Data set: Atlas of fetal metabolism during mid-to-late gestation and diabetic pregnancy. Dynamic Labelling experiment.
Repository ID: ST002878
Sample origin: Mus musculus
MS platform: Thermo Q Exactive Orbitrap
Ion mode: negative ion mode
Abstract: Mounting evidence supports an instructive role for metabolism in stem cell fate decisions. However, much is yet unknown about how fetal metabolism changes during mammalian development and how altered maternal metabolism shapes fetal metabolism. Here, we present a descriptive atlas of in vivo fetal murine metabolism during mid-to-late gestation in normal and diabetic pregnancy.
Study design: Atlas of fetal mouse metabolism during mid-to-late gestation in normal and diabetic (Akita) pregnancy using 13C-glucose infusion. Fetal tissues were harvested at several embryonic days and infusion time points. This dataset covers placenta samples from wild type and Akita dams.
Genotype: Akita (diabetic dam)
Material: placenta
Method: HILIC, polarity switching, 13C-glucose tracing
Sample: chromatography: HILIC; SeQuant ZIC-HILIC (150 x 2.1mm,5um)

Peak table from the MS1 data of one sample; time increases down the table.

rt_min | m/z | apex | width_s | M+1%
8.74 | 504.0817 | 1.5e5 | 17 | 17
8.74 | 314.9638 | 9.4e4 | 16 | -
8.74 | 293.0452 | 7.8e4 | 17 | -
8.74 | 143.0445 | 5.9e4 | 20 | -
8.74 | 235.9903 | 4.6e4 | 17 | -
8.74 | 526.0633 | 4.5e4 | 17 | -
8.74 | 272.0876 | 4.3e4 | 37 | -
8.74 | 358.8677 | 3.8e4 | 30 | -
8.74 | 408.9899 | 3.7e4 | 17 | -
8.74 | 602.0579 | 2.4e4 | 13 | -
8.74 | 387.0083 | 2.1e4 | 13 | -
8.74 | 220.9820 | 1.6e4 | 13 | -
8.74 | 224.0816 | 1.3e4 | 58 | -
8.79 | 601.1358 | 1.8e5 | 27 | 20
8.79 | 395.0617 | 1.8e5 | 13 | -
8.79 | 292.0418 | 1.5e5 | 17 | -
8.79 | 234.9123 | 1.3e5 | 30 | -
8.79 | 75.0072 | 1.2e5 | 34 | -
8.79 | 308.0973 | 1.1e5 | 17 | -
8.79 | 117.0177 | 1.1e5 | 27 | -
8.79 | 320.9953 | 1.1e5 | 13 | -
8.79 | 125.0228 | 1.1e5 | 17 | -
8.79 | 228.0474 | 8.9e4 | 13 | -
8.79 | 228.9952 | 8.4e4 | 27 | -
8.79 | 241.0289 | 7.7e4 | 17 | -
8.79 | 99.0072 | 7.2e4 | 17 | -
8.79 | 141.0177 | 7.1e4 | 17 | -
8.79 | 252.9230 | 6.8e4 | 45 | -
8.79 | 221.0109 | 6.5e4 | 17 | -
8.79 | 285.0178 | 6.1e4 | 17 | -
8.79 | 159.0283 | 6.0e4 | 13 | -
8.79 | 219.0472 | 5.5e4 | 13 | -
8.79 | 177.0389 | 5.2e4 | 17 | -
8.79 | 157.0101 | 4.8e4 | 27 | -
8.79 | 360.0091 | 4.7e4 | 13 | -
8.79 | 188.0549 | 4.7e4 | 13 | -
8.79 | 302.9851 | 3.9e4 | 10 | -
8.79 | 312.8897 | 3.6e4 | 41 | -
8.79 | 348.9536 | 3.4e4 | 23 | -
8.79 | 418.9719 | 3.1e4 | 13 | -
8.79 | 338.9872 | 2.6e4 | 17 | -
8.79 | 295.9651 | 1.6e4 | 34 | -
8.79 | 270.0277 | 1.5e4 | 47 | -
8.85 | 230.9954 | 1.9e5 | 13 | -
8.85 | 319.0421 | 1.5e5 | 31 | 14
8.85 | 217.0284 | 9.7e4 | 13 | -
8.85 | 152.9846 | 7.9e4 | 34 | -
8.85 | 444.0893 | 5.8e4 | 17 | -
8.85 | 143.0333 | 5.8e4 | 33 | -
8.85 | 605.1906 | 5.0e4 | 58 | -
8.85 | 135.0228 | 4.4e4 | 20 | -
8.85 | 205.0510 | 3.5e4 | 13 | -
8.85 | 539.1365 | 2.7e4 | 17 | -
8.85 | 360.9689 | 2.5e4 | 17 | -
8.85 | 644.1774 | 2.4e4 | 20 | -
8.85 | 239.0216 | 2.0e4 | 13 | -
8.91 | 383.1178 | 1.8e5 | 27 | 16
8.91 | 289.1142 | 1.7e5 | 17 | 20
8.91 | 168.9891 | 1.4e5 | 17 | -
8.91 | 405.0996 | 1.3e5 | 24 | 17
8.91 | 425.1279 | 1.0e5 | 30 | -
8.91 | 221.0652 | 8.5e4 | 27 | -
8.91 | 426.0628 | 7.9e4 | 14 | -
8.91 | 443.1386 | 5.6e4 | 30 | -
8.91 | 140.0701 | 5.0e4 | 85 | -
8.91 | 262.9927 | 5.0e4 | 17 | -
8.91 | 281.0866 | 4.7e4 | 24 | -
8.91 | 271.1037 | 3.4e4 | 14 | -
8.91 | 259.0113 | 2.5e4 | 31 | -
8.91 | 263.0760 | 2.5e4 | 20 | -
8.91 | 196.9274 | 2.3e4 | 76 | -
8.91 | 246.9668 | 2.2e4 | 14 | -
8.91 | 83.0123 | 1.9e4 | 37 | -
8.91 | 421.0735 | 1.7e4 | 17 | -
8.91 | 199.0598 | 1.5e4 | 116 | -
8.96 | 111.0184 | 1.5e5 | 20 | -
8.96 | 522.0392 | 1.1e5 | 17 | 19
8.96 | 453.0185 | 1.0e5 | 17 | -
8.96 | 609.0084 | 8.9e4 | 17 | 26
8.96 | 535.0345 | 8.7e4 | 23 | -
8.96 | 685.0035 | 8.0e4 | 17 | -
8.96 | 402.0787 | 7.9e4 | 17 | -
8.96 | 285.0292 | 7.5e4 | 17 | -
8.96 | 706.9851 | 7.1e4 | 17 | -
8.96 | 283.5240 | 5.9e4 | 17 | -
8.96 | 593.0468 | 4.2e4 | 17 | -
8.96 | 590.0369 | 3.4e4 | 17 | -
8.96 | 240.8884 | 2.9e4 | 72 | -
8.96 | 603.0011 | 2.6e4 | 13 | -
8.96 | 294.0275 | 1.9e4 | 17 | -
9.02 | 447.0605 | 1.5e5 | 17 | -
9.02 | 175.0345 | 1.1e5 | 17 | 21
9.02 | 158.9424 | 5.8e4 | 89 | -
9.02 | 304.0595 | 5.3e4 | 21 | -
9.02 | 469.0422 | 5.0e4 | 17 | -
9.02 | 630.9902 | 3.6e4 | 17 | -
9.08 | 536.0661 | 1.3e5 | 17 | -
9.08 | 209.0288 | 1.1e5 | 25 | -
9.08 | 203.1023 | 9.6e4 | 14 | -
9.08 | 258.9907 | 3.9e4 | 17 | -
9.08 | 387.1063 | 3.5e4 | 17 | -
9.08 | 772.2151 | 3.4e4 | 14 | -
9.08 | 313.0334 | 1.8e4 | 34 | -
9.13 | 180.5202 | 1.8e5 | 17 | -
9.13 | 406.0127 | 1.5e5 | 17 | -
9.13 | 282.0831 | 1.4e5 | 17 | -
9.13 | 482.0072 | 1.1e5 | 17 | -
9.13 | 150.0404 | 8.0e4 | 17 | -
9.13 | 503.9891 | 6.3e4 | 17 | -
9.13 | 427.9943 | 6.0e4 | 17 | -
9.13 | 440.0258 | 5.1e4 | 17 | -
9.13 | 525.9709 | 4.6e4 | 17 | -
9.13 | 400.0047 | 3.6e4 | 14 | -
9.13 | 200.9848 | 3.5e4 | 21 | -
9.13 | 547.9527 | 3.1e4 | 17 | -
9.13 | 263.0405 | 2.5e4 | 31 | -
9.13 | 460.0256 | 2.5e4 | 14 | -
9.13 | 269.2475 | 1.5e4 | 710 | -
9.13 | 186.1120 | 1.4e4 | 72 | -
9.13 | 149.0076 | 1.3e4 | 14 | -
9.13 | 103.0021 | 1.2e4 | 42 | -
9.13 | 199.1325 | 1.1e4 | 628 | -
9.19 | 383.9985 | 8.8e4 | 17 | -
9.19 | 281.0031 | 6.6e4 | 17 | -
9.19 | 175.0232 | 6.3e4 | 21 | -
9.19 | 378.9794 | 4.0e4 | 17 | -
9.19 | 336.9983 | 3.1e4 | 17 | -
9.19 | 356.9975 | 2.1e4 | 14 | -
9.19 | 168.9797 | 1.9e4 | 14 | -
9.19 | 140.9847 | 1.4e4 | 14 | -
9.19 | 386.1802 | 1.0e4 | 45 | -
9.25 | 262.0313 | 1.4e5 | 17 | -
9.25 | 349.0525 | 8.1e4 | 24 | -
9.25 | 198.9994 | 7.6e4 | 21 | -
9.25 | 212.9532 | 2.5e4 | 14 | -
9.25 | 264.0379 | 2.4e4 | 14 | -
9.25 | 160.9605 | 2.2e4 | 14 | -
9.25 | 373.0980 | 2.2e4 | 14 | -
9.25 | 307.9938 | 1.8e4 | 69 | -
9.25 | 236.9201 | 1.6e4 | 42 | -
9.25 | 347.9860 | 1.4e4 | 42 | -
9.25 | 124.9898 | 1.1e4 | 31 | -
9.25 | 172.9910 | 9.2e3 | 32 | -
9.31 | 549.9497 | 8.8e4 | 18 | -
9.31 | 323.0271 | 8.6e4 | 18 | -
9.31 | 313.1700 | 7.9e4 | 18 | -
9.31 | 571.9316 | 3.0e4 | 14 | -
9.31 | 669.9086 | 2.7e4 | 14 | -
9.31 | 298.0225 | 2.4e4 | 21 | -
9.31 | 644.1519 | 2.3e4 | 14 | -
9.31 | 293.1341 | 2.2e4 | 21 | -
9.31 | 118.9969 | 1.6e4 | 21 | -
9.31 | 411.0875 | 1.5e4 | 24 | -
9.31 | 131.0698 | 1.2e4 | 45 | -
9.37 | 187.1073 | 1.6e5 | 18 | -
9.37 | 335.1559 | 1.0e5 | 14 | -
9.37 | 424.9750 | 8.4e4 | 18 | -
9.37 | 308.9770 | 6.3e4 | 17 | -
9.37 | 210.9999 | 5.1e4 | 17 | -
9.37 | 263.1600 | 4.7e4 | 18 | -
9.37 | 329.1315 | 3.4e4 | 14 | -
9.37 | 304.8996 | 3.4e4 | 52 | -
9.37 | 189.1141 | 3.2e4 | 14 | -
9.37 | 446.9567 | 2.9e4 | 14 | -
9.37 | 209.0891 | 2.1e4 | 21 | -
9.37 | 267.9568 | 1.6e4 | 58 | -
9.37 | 290.0280 | 1.1e4 | 28 | -
9.37 | 606.1946 | 9.2e3 | 14 | -
9.37 | 200.9416 | 8.7e3 | 31 | -
9.42 | 128.0337 | 1.7e5 | 21 | -
9.42 | 224.9144 | 1.1e5 | 72 | -
9.42 | 190.0342 | 1.0e5 | 21 | -
9.42 | 317.0975 | 5.5e4 | 14 | -
9.42 | 244.9045 | 5.2e4 | 52 | -
9.42 | 271.9988 | 4.6e4 | 14 | -
9.42 | 198.9351 | 3.5e4 | 72 | -
9.42 | 763.1878 | 3.0e4 | 24 | -
9.42 | 280.8810 | 2.1e4 | 69 | -
9.42 | 341.1759 | 2.1e4 | 14 | -
9.42 | 370.8706 | 2.0e4 | 38 | -
9.42 | 292.8903 | 1.8e4 | 35 | -
9.42 | 260.9275 | 1.2e4 | 17 | -
9.42 | 145.0965 | 1.1e4 | 17 | -
9.42 | 156.9503 | 1.0e4 | 38 | -
9.42 | 96.9867 | 1.0e4 | 35 | -
9.42 | 162.0474 | 9.9e3 | 21 | -
9.42 | 157.0602 | 8.4e3 | 24 | -
9.49 | 687.1934 | 8.0e4 | 24 | 32
9.49 | 173.9559 | 6.5e4 | 42 | -
9.49 | 264.9072 | 5.0e4 | 65 | -
9.49 | 73.9136 | 4.4e4 | 21 | -
9.49 | 155.9453 | 4.2e4 | 35 | -
9.49 | 174.9531 | 4.0e4 | 38 | -
9.49 | 567.1514 | 3.8e4 | 21 | -
9.49 | 545.1695 | 3.1e4 | 24 | -
9.49 | 587.1800 | 3.0e4 | 24 | -
9.49 | 589.1333 | 2.9e4 | 24 | -
9.49 | 156.9425 | 2.7e4 | 38 | -
9.49 | 400.8663 | 2.2e4 | 35 | -
9.49 | 258.9023 | 1.8e4 | 38 | -
